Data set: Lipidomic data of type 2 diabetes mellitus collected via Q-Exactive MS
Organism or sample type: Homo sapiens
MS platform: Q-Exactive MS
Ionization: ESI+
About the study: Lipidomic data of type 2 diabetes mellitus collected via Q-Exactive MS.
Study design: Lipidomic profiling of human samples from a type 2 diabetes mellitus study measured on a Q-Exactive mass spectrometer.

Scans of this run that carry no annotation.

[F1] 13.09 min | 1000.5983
      mass    rel_int
=====================
    71.074          2
    86.097         18
    98.985          1
   104.107          1
   125.000         11
   184.073        100
   185.077          2
   806.569         30
   807.572          6

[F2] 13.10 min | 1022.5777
      mass    rel_int
=====================
    86.097         24
    91.055          5
   146.982         35
   184.073         17
   623.502          6
   645.484         43
   646.491          6
   769.474         12
   828.551        100
   829.554         17

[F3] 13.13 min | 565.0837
      mass    rel_int
=====================
    89.060          8
   116.968         61
   118.983          4
   195.036        100
   268.950          7
   310.996          6
   329.007         10
   353.044          4
   371.054         70
   372.058          4

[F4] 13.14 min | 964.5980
      mass    rel_int
=====================
    86.097         17
    92.023          1
   104.107          2
   125.000          9
   184.073        100
   185.077          1
   645.484          3
   770.569         28
   771.570          5
   828.558          5

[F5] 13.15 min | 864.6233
      mass    rel_int
=====================
    60.081          3
    86.097         16
    92.024          3
   125.000          9
   184.073        100
   185.076          1
   264.268          2
   806.570         15
   807.568          2

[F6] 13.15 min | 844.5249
      mass    rel_int
=====================
    71.074          4
    86.097         51
    92.021         17
   104.107          3
   125.000         11
   162.956         20
   184.073        100
   185.077         14
   785.450         21
   844.522         39

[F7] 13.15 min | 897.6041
      mass    rel_int
=====================
    86.097         16
   125.000          8
   146.982          3
   184.073        100
   185.076          2
   646.489          2
   703.574         14
   704.578          3
   828.552          2
   829.555          3

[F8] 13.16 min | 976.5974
      mass    rel_int
=====================
    86.097         16
    92.021          2
    98.984          1
   104.107          1
   116.968          6
   125.000         10
   184.073        100
   195.036          7
   782.569         30
   783.573          4

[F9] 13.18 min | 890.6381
      mass    rel_int
=====================
    71.074          1
    86.097         19
    92.020          1
   104.107          2
   125.000          9
   184.073        100
   185.077          1
   832.584         21
   833.593          5

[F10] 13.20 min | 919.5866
      mass    rel_int
=====================
    71.073          5
    86.097         26
    92.023          6
   146.982         27
   542.491         68
   543.494         10
   666.483         26
   667.482          4
   725.556        100
   726.561         19

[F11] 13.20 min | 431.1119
      mass    rel_int
=====================
   116.968        100
   134.979         13
   152.989          3
   165.092          3
   195.036         72
   212.036          2
   237.083         76
   261.784          2
   272.139          2
   301.325          2

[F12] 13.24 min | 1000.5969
      mass    rel_int
=====================
    71.074          1
    86.097         18
    92.022          1
    98.985          1
   104.107          1
   125.000         10
   184.073        100
   185.077          2
   806.568         31
   807.570          6

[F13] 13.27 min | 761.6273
      mass    rel_int
=====================
    60.081          2
    86.097         15
    92.022          3
   104.108          1
   125.000          8
   184.073        100
   185.076          1
   703.574         13
   704.580          1

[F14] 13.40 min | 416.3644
      mass    rel_int
=====================
    92.020         15
   119.085          3
   122.073          3
   150.068         29
   151.075         91
   152.083         10
   163.075          3
   164.083          3
   191.107         23
   416.364        100

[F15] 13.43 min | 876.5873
      mass    rel_int
=====================
    86.097         19
    92.021          2
   125.000          9
   184.073        100
   185.077          2
   876.586         14

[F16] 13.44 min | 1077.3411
      mass    rel_int
=====================
    86.097         37
   146.982         33
   542.490         87
   543.494         29
   544.497          2
   666.482         48
   667.484         15
   725.556        100
   726.558         43
   727.565          7

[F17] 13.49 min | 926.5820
      mass    rel_int
=====================
    86.097         16
    98.984          1
   104.107          1
   125.000          8
   184.073        100
   185.077          2
   732.553         24
   733.555          4

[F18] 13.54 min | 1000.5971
      mass    rel_int
=====================
    71.074          1
    86.097         17
    98.984          3
   125.000         11
   146.982          1
   184.073        100
   286.992          1
   805.548          4
   806.567         31
   807.570          4

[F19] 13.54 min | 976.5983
      mass    rel_int
=====================
    71.074          1
    86.097         17
    86.953          1
    98.985          1
   104.107          1
   125.000          9
   184.073        100
   185.077          2
   782.569         26
   783.571          5

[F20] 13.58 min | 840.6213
      mass    rel_int
=====================
    60.082          3
    71.074          1
    86.097         15
   104.107          1
   125.000          8
   184.073        100
   185.077          2
   782.569         15
   783.571          3

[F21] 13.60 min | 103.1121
      mass    rel_int
=====================
    53.003         26
    58.066          8
    59.050          8
    60.045         15
    60.053          4
    61.029        100
    67.990          3
    72.081          2
    74.097         19
    92.021          7

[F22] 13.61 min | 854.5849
      mass    rel_int
=====================
    60.082          1
    86.097         20
    92.022          5
   104.108          1
   125.000         12
   184.073        100
   185.077          7
   577.519          1
   854.589          8

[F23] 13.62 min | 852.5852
      mass    rel_int
=====================
    60.081          3
    86.097         19
    98.985          1
   125.000         11
   184.073        100
   185.077          3
   852.588         11

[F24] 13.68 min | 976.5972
      mass    rel_int
=====================
    71.074          1
    86.097         17
    86.953          1
    98.984          1
   104.107          1
   125.000         10
   184.073        100
   185.077          2
   782.568         28
   783.572          5

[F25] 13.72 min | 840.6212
      mass    rel_int
=====================
    60.082          3
    71.074          1
    86.097         16
   104.107          1
   125.000          9
   184.073        100
   185.077          2
   782.569         15
   783.570          3

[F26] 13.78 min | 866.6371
      mass    rel_int
=====================
    60.082          3
    71.073          1
    86.097         18
    92.020          1
   125.000          9
   184.073        100
   185.077          2
   651.536          2
   808.585         19
   809.588          4

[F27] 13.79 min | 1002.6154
      mass    rel_int
=====================
    71.074          2
    86.097         19
    98.985          3
   104.107          2
   125.000         11
   184.073        100
   185.077          1
   808.584         31
   809.588          5

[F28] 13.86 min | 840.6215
      mass    rel_int
=====================
    60.082          3
    71.074          1
    86.097         15
   104.107          1
   125.000          8
   184.073        100
   185.077          2
   782.569         14
   783.574          2

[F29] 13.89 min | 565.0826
      mass    rel_int
=====================
    89.060          6
   116.968         61
   118.984          4
   133.086          3
   184.856          3
   195.036        100
   268.949          7
   310.998          7
   329.007          9
   371.054         64

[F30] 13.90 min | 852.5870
      mass    rel_int
=====================
    60.082          4
    86.097         17
    92.023          2
   102.055          2
   125.000          9
   184.073        100
   185.076          2
   652.536          1
   852.587         12

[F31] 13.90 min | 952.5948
      mass    rel_int
=====================
    71.074          1
    86.097         15
   104.107          1
   125.000          8
   184.073        100
   185.077          2
   758.568         28
   759.571          5

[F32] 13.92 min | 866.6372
      mass    rel_int
=====================
    60.082          3
    81.071          3
    86.097         13
    95.086          3
   125.000          7
   184.073        100
   605.541          4
   651.535          3
   808.584         19
   809.589          3

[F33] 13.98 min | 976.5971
      mass    rel_int
=====================
    86.097         16
    86.953          2
    98.984          1
   104.107          1
   125.000          9
   146.982          1
   184.073        100
   185.077          2
   782.568         31
   783.571          6

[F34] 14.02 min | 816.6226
      mass    rel_int
=====================
    60.082          3
    86.097         17
   104.107          1
   125.000          8
   184.073        100
   185.077          2
   758.568         14
   759.574          3

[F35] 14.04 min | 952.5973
      mass    rel_int
=====================
    86.097         16
    98.984          1
   104.107          1
   125.000          9
   184.073        100
   185.077          2
   758.568         27
   759.572          6

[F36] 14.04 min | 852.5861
      mass    rel_int
=====================
    60.081          3
    71.074          1
    86.097         18
   125.000         10
   184.073        100
   185.076          1
   852.586         11

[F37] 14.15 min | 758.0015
      mass    rel_int
=====================
    60.082          3
    86.097         15
    98.985          1
   104.107          1
   125.000          8
   184.073        100

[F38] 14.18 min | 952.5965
      mass    rel_int
=====================
    71.073          1
    86.097         16
   104.107          1
   125.000          9
   184.073        100
   185.076          2
   758.568         26
   759.571          5

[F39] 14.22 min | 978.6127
      mass    rel_int
=====================
    71.074          1
    86.097         16
   104.107          1
   125.000          9
   184.073        100
   185.077          2
   784.584         28
   785.587          5

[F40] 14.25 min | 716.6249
      mass    rel_int
=====================
    57.071          2
    71.086          2
    86.097          6
   116.968         12
   125.000          3
   184.073         39
   195.036         13
   237.083         11
   480.550        100
   481.553         14

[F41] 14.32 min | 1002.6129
      mass    rel_int
=====================
    71.074          2
    86.097         18
    98.984          2
   104.107          1
   125.000         11
   184.073        100
   185.077          2
   808.584         30
   809.587          6

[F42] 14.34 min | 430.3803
      mass    rel_int
=====================
    92.020          2
   116.968          2
   121.065          2
   136.088          6
   137.096          3
   164.083         43
   165.091        100
   166.094          4
   205.122         10
   430.380         86

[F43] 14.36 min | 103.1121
      mass    rel_int
=====================
    53.003         23
    55.019          3
    59.050          4
    60.045         18
    60.053          9
    61.029        100
    67.990          4
    74.097          4
    84.081          4
    92.022         14

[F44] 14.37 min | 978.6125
      mass    rel_int
=====================
    71.074          1
    86.097         17
    98.984          1
   104.107          1
   125.000          9
   184.047          1
   184.073        100
   185.076          2
   784.584         29
   785.587          6

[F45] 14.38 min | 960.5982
      mass    rel_int
=====================
    71.074          2
    86.097         16
    92.023          1
    98.984          1
   104.107          1
   125.000         11
   184.073        100
   185.076          2
   766.573         27
   767.576          6

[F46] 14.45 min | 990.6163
      mass    rel_int
=====================
    71.074          1
    86.097         17
    98.984          2
   104.107          1
   125.000          9
   184.073        100
   185.077          2
   795.608          1
   796.585         29
   797.588          6

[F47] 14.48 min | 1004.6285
      mass    rel_int
=====================
    71.074          2
    86.097         18
    90.068          2
    98.985          1
   104.107          1
   125.000         10
   184.073        100
   185.077          3
   810.600         32
   811.603          6

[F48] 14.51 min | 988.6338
      mass    rel_int
=====================
    71.074          1
    86.097         17
    98.984          1
   104.107          2
   125.000          9
   184.073        100
   185.077          2
   794.604         26
   795.608          5

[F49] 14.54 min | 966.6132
      mass    rel_int
=====================
    86.097         17
   104.107          1
   125.000         10
   184.073        100
   185.077          2
   772.584         31
   773.585          6

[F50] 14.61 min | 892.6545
      mass    rel_int
=====================
    86.097         18
   125.000          9
   184.073        100
   185.077          1
   834.600         19
   835.596          3

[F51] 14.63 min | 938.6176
      mass    rel_int
=====================
    71.074          1
    86.097         15
   104.107          2
   125.000          8
   184.073        100
   185.077          2
   744.589         24
   745.592          5

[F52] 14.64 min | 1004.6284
      mass    rel_int
=====================
    86.097         16
    90.068          2
    92.020          2
    98.985          1
   104.107          2
   125.000         10
   184.073        100
   185.076          2
   810.600         35
   811.602          8

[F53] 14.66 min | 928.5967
      mass    rel_int
=====================
    86.097         15
   104.107          1
   125.000          9
   184.073        100
   185.077          2
   734.568         25
   735.572          4

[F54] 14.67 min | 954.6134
      mass    rel_int
=====================
    71.074          1
    86.097         15
   104.107          1
   125.000          8
   184.073        100
   185.077          2
   760.584         26
   761.588          4

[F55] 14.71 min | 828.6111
      mass    rel_int
=====================
    60.082          3
    71.074          1
    86.097         19
    92.023          2
   104.107          1
   125.000          9
   184.073        100
   185.077          3
   828.612         10

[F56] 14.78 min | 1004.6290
      mass    rel_int
=====================
    71.074          1
    86.097         17
    90.068          1
    98.985          2
   104.107          1
   125.000         10
   184.073        100
   185.077          2
   810.600         30
   811.603          6

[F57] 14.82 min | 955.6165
      mass    rel_int
=====================
    86.097         15
    92.017          1
    92.023          4
   125.000         10
   184.073        100
   185.077          6
   760.585         21
   761.588         15

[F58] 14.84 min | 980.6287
      mass    rel_int
=====================
    71.074          1
    86.097         17
    98.985          1
   104.107          1
   125.000          9
   184.073        100
   185.077          2
   786.600         29
   787.603          6

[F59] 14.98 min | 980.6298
      mass    rel_int
=====================
    71.074          1
    86.097         15
   104.107          1
   125.000          9
   184.073        100
   185.077          2
   786.600         29
   787.602          6

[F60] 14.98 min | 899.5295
      mass    rel_int
=====================
    86.097          3
   116.968         88
   125.000          1
   134.978          8
   152.989          4
   184.073         14
   195.036        100
   196.040          2
   237.083         88
   238.086          3

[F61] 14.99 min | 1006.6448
      mass    rel_int
=====================
    71.074          1
    86.097         16
    98.984          1
   104.107          1
   125.000         10
   184.073        100
   185.077          2
   812.615         29
   813.619          5

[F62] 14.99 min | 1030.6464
      mass    rel_int
=====================
    86.097         18
    92.959          2
    98.985          2
   104.107          1
   125.000         11
   184.073        100
   185.077          2
   368.388          4
   836.615         32
   837.619          7

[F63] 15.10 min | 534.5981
      mass    rel_int
=====================
    55.055          1
    57.071          2
    69.071          3
    71.086          2
    83.086          2
    85.102          1
    92.023          1
   282.315          2
   284.332          3
   534.597        100

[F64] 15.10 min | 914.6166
      mass    rel_int
=====================
    80.067          1
    86.097         14
   104.107          1
   125.000          7
   184.073        100
   185.077          2
   720.589         23
   721.594          4

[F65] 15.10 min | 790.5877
      mass    rel_int
=====================
    86.097         16
   116.968         13
   184.073         76
   185.077         21
   186.078         14
   242.247         17
   280.263         32
   298.274         33
   316.284         15
   596.561        100

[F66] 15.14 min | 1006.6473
      mass    rel_int
=====================
    71.073          2
    86.097         17
    92.023          2
    98.985          2
   125.000         10
   184.073        100
   185.077          2
   811.601          1
   812.615         30
   813.617          4

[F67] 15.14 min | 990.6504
      mass    rel_int
=====================
    71.074          1
    86.097         16
    98.984          1
   104.107          2
   125.000         10
   184.073        100
   185.077          2
   796.620         28
   797.623          6

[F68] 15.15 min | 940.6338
      mass    rel_int
=====================
    71.074          1
    82.957          1
    86.097         16
   104.107          2
   125.000          9
   184.073        100
   185.077          2
   746.605         24
   747.607          4

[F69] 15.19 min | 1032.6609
      mass    rel_int
=====================
    86.097         16
    98.984          2
   104.107          1
   125.000         10
   184.073        100
   185.077          2
   838.631         31
   839.634          7

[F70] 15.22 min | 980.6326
      mass    rel_int
=====================
    71.074          1
    86.097         14
    98.984          1
   104.107          2
   125.000          9
   184.073        100
   185.076          2
   534.593          3
   786.599         29
   787.602          6

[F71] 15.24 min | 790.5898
      mass    rel_int
=====================
    86.097         19
   125.000         11
   184.073        100
   185.077         17
   242.247          6
   280.263         12
   298.274         11
   316.284          5
   596.561         34
   597.564          5

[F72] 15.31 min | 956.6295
      mass    rel_int
=====================
    71.074          1
    86.097         14
    98.985          1
   104.107          1
   125.000          9
   184.073        100
   185.077          2
   762.600         26
   763.604          5

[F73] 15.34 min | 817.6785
      mass    rel_int
=====================
    60.082          4
    71.074          1
    86.097         17
    87.100          3
   104.107          1
   125.000         10
   184.073        100
   185.077         16
   186.078          6

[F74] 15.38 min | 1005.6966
      mass    rel_int
=====================
    71.074          1
    86.097         16
    98.985          1
   104.107          1
   125.000         10
   184.073        100
   185.077          2
   811.669         18
   812.672          3

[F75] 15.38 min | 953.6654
      mass    rel_int
=====================
    71.073          1
    86.097         14
    98.984          1
   104.108          1
   125.000          9
   184.073        100
   185.077          2
   759.636         17
   760.640          3

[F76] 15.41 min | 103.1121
      mass    rel_int
=====================
    53.003         29
    58.066          4
    58.903          3
    59.050         12
    60.045         17
    60.053          7
    61.029        100
    74.097          4
    84.081          3
    92.022         17

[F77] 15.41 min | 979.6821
      mass    rel_int
=====================
    71.074          1
    86.097         15
    92.021          1
    98.985          1
   104.107          2
   125.000         10
   184.073        100
   185.077          1
   785.652         17
   786.658          3

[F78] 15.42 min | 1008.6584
      mass    rel_int
=====================
    71.074          2
    86.097         17
    98.984          2
   125.000         10
   184.073        100
   185.077          8
   186.077          3
   813.674          5
   814.631         22
   815.633          5

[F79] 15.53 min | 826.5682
      mass    rel_int
=====================
    60.082          4
    86.097         19
   116.968         55
   125.000         12
   184.073        100
   185.077         13
   195.036         68
   334.250          3
   352.260          2
   632.538         13

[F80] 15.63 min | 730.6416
      mass    rel_int
=====================
    57.071          2
    71.086          2
    85.102          1
    86.097          2
    95.086          1
   125.000          1
   184.073         15
   284.331          5
   536.613        100
   537.616         15

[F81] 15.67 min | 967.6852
      mass    rel_int
=====================
    71.074          1
    86.097         15
   104.107          1
   125.000          9
   184.073        100
   185.077          2
   772.620          2
   773.651         15
   774.649          4

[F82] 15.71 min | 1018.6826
      mass    rel_int
=====================
    71.074          1
    86.097         16
    98.985          1
   104.107          2
   125.000         11
   184.073        100
   185.077          2
   195.036          2
   824.652         32
   825.655          7

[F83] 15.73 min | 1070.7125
      mass    rel_int
=====================
    86.097         17
    98.984          2
   104.107          2
   125.000         11
   184.073        100
   185.077          2
   876.682         32
   877.686          7

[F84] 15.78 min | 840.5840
      mass    rel_int
=====================
    86.097          3
   116.968         70
   125.000          1
   134.979          3
   152.989          3
   184.073         13
   195.036        100
   196.039          2
   646.553          4

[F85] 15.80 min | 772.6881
      mass    rel_int
=====================
    57.071          2
    86.097          5
   116.968         11
   125.000          3
   184.073         35
   195.036         13
   237.083         11
   284.331          4
   536.613        100
   537.616         15

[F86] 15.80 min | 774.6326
      mass    rel_int
=====================
    86.097         16
   116.968          4
   125.000          9
   184.073        100
   185.077          4
   195.036          3
   536.612          5
   537.616         23
   538.619          6
   774.641          5

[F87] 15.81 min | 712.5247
      mass    rel_int
=====================
    95.086          3
   152.032          2
   360.251          2
   378.261          6
   420.306          2
   450.317          2
   658.538          3
   676.548         35
   677.552          5
   712.525        100

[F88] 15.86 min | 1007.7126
      mass    rel_int
=====================
    71.074          1
    86.097         16
    98.984          1
   104.107          1
   125.000         10
   184.073        100
   185.077          2
   813.683         18
   814.687          3

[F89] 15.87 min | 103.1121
      mass    rel_int
=====================
    53.003         25
    58.066          7
    59.050         14
    60.045         19
    60.053         11
    61.029        100
    67.990          3
    74.097         17
    84.081          4
    92.023         14

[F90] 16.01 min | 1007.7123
      mass    rel_int
=====================
    71.074          1
    86.097         15
    98.984          2
   104.107          2
   125.000          9
   184.073        100
   185.077          2
   813.683         18
   814.686          3

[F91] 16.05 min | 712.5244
      mass    rel_int
=====================
    67.055          2
    81.071          2
    92.019          2
    95.086          2
   356.280          2
   378.262          6
   395.258          2
   676.548         53
   677.549          9
   712.525        100

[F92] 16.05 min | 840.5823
      mass    rel_int
=====================
    74.061          4
    86.097         12
   116.968         85
   125.000          8
   184.073         73
   185.077          5
   195.036        100
   348.266          6
   646.553         32
   647.556          5

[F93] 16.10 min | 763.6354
      mass    rel_int
=====================
    59.061        100
    60.082         75
   100.040          6
   132.066          2
   136.016          3
   184.073          4
   338.269          3
   374.245          5
   406.271         18
   686.546          3

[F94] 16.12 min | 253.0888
      mass    rel_int
=====================
    59.061        100
    92.020          5
   108.927         46
   116.968         49
   126.937          8
   132.963         11
   150.956          4
   168.984         32
   195.036         45
   211.031          3

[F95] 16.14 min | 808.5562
      mass    rel_int
=====================
    60.045          4
    86.097          2
   116.968         74
   134.979          3
   184.073          7
   195.036        100
   196.039          2
   334.250          6
   614.527         17
   615.532          3

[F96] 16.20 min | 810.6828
      mass    rel_int
=====================
    86.097         22
   116.968         42
   125.000         11
   184.073        100
   195.036         54
   196.039          7
   262.253         65
   616.527          9
   630.618         11
   792.671          8

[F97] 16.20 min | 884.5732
      mass    rel_int
=====================
    86.097          6
   116.968         69
   125.000          2
   134.979          2
   152.989          2
   184.073         25
   185.077          5
   186.078          4
   195.036        100
   196.039          2

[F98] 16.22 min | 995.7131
      mass    rel_int
=====================
    71.074          1
    86.097         14
    98.984          1
   104.107          1
   125.000          9
   184.073        100
   185.077          2
   801.683         19
   802.687          4

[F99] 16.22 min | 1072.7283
      mass    rel_int
=====================
    86.097         16
    98.985          2
   104.107          2
   125.000         10
   184.047          1
   184.073        100
   185.077          2
   878.699         32
   879.702          7

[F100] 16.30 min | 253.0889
      mass    rel_int
=====================
    59.061        100
   108.927         46
   116.968         48
   126.937          8
   132.963         15
   150.955          4
   168.984         33
   193.003          5
   195.036         46
   211.030          5

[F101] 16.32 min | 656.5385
      mass    rel_int
=====================
    57.071          4
    59.061          3
    60.045         24
    81.070          4
    95.086          5
   280.263          8
   316.240         11
   334.250         32
   376.261        100
   377.264         11

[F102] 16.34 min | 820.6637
      mass    rel_int
=====================
    60.082          1
    86.097          4
    92.022          3
   100.112          1
   125.000          2
   184.073         16
   185.077          3
   186.078          1
   203.052          1
   820.663        100

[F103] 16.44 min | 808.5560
      mass    rel_int
=====================
    60.045          6
    71.086          3
    86.097          4
   116.968         71
   184.073         13
   195.036        100
   316.240          9
   334.250         13
   614.527         45
   615.530          7

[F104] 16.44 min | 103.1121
      mass    rel_int
=====================
    53.003         11
    58.066          4
    59.050          9
    60.045         20
    60.053          6
    61.029        100
    72.081          5
    74.097          9
    92.019         26
    92.026          8

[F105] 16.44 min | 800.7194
      mass    rel_int
=====================
    57.071          2
    86.097          6
   116.968         12
   125.000          3
   184.073         43
   195.036         15
   237.083         13
   312.362          2
   564.644        100
   565.647         14

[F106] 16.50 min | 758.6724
      mass    rel_int
=====================
    57.071          2
    60.082          2
    71.086          2
    86.097         14
    92.022          2
   125.000          7
   184.073         79
   185.077          2
   564.644        100
   565.647         18

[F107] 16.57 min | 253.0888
      mass    rel_int
=====================
    59.061        100
   108.927         41
   116.968         48
   126.937          8
   132.963         11
   150.956          5
   168.984         31
   193.003          4
   195.036         47
   211.030          4

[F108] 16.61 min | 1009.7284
      mass    rel_int
=====================
    71.073          2
    86.097         14
   116.968          1
   125.000          9
   184.073        100
   185.077          2
   195.037          2
   282.279          1
   815.699         18
   816.704          3

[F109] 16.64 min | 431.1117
      mass    rel_int
=====================
    92.024          3
   116.968         94
   134.978          7
   152.989          4
   165.091          1
   195.036        100
   196.040          1
   237.083         77

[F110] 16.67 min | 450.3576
      mass    rel_int
=====================
    57.071          8
    59.061         19
    60.082        100
    71.086         14
    85.102          5
    89.060          2
    92.023          6
   149.023         27
   150.027          6
   167.033          2

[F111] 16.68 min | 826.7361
      mass    rel_int
=====================
    69.071          3
    86.097          4
   116.968         16
   184.073         21
   195.036         22
   237.083         12
   264.268          8
   278.284         14
   590.659        100
   591.662         17

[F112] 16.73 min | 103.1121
      mass    rel_int
=====================
    53.003         24
    58.066         18
    59.050         10
    60.045         23
    60.053         10
    60.082          8
    61.029        100
    72.081          4
    74.097         27
    92.023          7

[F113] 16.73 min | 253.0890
      mass    rel_int
=====================
    59.061        100
   108.927         50
   116.968         47
   126.937          9
   132.963         14
   150.956          4
   168.984         35
   193.003          3
   195.036         43
   211.031          4

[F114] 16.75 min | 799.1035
      mass    rel_int
=====================
    86.097          3
    92.020          2
   125.000          2
   184.073         17
   217.018        100
   218.021          3
   393.035          1
   411.046         26
   412.050          2

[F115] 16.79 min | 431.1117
      mass    rel_int
=====================
   116.968         91
   134.978          8
   152.989          4
   195.036        100
   196.039          2
   237.083         84
   238.086          3

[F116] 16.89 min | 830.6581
      mass    rel_int
=====================
    86.097         10
   116.968         69
   125.000          6
   134.978          3
   184.073         59
   195.036        100
   237.083          4
   592.675          5
   593.678         25
   594.681          8

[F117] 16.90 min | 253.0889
      mass    rel_int
=====================
    59.061        100
    92.020          4
   108.927         51
   116.968         53
   126.937         10
   132.963         15
   150.956          5
   168.984         41
   195.036         45
   211.031          5

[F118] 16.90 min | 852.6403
      mass    rel_int
=====================
    69.071          1
    86.097          5
    92.023          4
    95.086          1
   125.000          1
   146.982          1
   184.073         21
   217.018         60
   658.610        100
   659.613         18
